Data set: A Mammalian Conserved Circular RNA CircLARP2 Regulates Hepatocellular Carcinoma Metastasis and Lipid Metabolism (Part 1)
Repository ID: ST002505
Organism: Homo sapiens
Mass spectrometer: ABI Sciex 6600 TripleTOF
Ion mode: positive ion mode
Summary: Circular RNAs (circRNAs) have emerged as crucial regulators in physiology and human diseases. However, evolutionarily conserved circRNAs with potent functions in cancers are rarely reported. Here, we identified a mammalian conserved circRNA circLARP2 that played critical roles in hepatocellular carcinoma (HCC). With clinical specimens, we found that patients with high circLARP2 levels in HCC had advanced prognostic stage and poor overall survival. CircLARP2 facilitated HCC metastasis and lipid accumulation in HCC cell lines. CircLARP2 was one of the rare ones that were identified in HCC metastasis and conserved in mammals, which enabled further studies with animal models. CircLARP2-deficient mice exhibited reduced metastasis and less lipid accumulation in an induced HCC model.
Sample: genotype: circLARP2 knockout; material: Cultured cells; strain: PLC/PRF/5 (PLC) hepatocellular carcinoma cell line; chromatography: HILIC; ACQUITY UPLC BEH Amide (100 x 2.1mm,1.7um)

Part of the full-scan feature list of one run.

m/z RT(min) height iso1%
531.105 5.59 4.9e3 -
615.091 5.59 4.3e3 -
633.149 5.59 4.2e3 32
376.113 5.59 4.1e3 -
699.130 5.59 3.3e3 -
642.130 5.59 3.1e3 -
657.108 5.59 2.8e3 -
114.065 5.60 1.3e4 -
613.207 5.60 7.4e3 21
158.029 5.60 6.4e3 -
564.144 5.60 5.3e3 37
303.039 5.60 5.0e3 -
722.293 5.60 4.5e3 -
115.049 5.60 4.1e3 -
717.190 5.60 3.2e3 -
87.055 5.60 3.1e3 -
615.156 5.60 3.1e3 -
820.184 5.60 3.0e3 -
86.059 5.60 2.8e3 -
766.258 5.60 2.8e3 -
695.207 5.60 2.7e3 -
573.124 5.60 2.7e3 -
571.185 5.60 2.5e3 -
156.062 5.60 2.4e3 -
309.053 5.61 1.4e4 13
289.097 5.61 1.2e4 18
131.673 5.61 8.7e3 -
957.262 5.61 8.7e3 -
393.030 5.61 7.8e3 -
323.082 5.61 7.5e3 19
569.247 5.61 7.4e3 -
462.098 5.61 6.9e3 18
411.088 5.61 6.8e3 -
547.262 5.61 5.2e3 -
588.103 5.61 4.9e3 -
504.124 5.61 4.6e3 -
135.632 5.61 3.0e3 -
741.156 5.61 2.8e3 -
657.168 5.61 2.7e3 -
1110.314 5.61 2.7e3 -
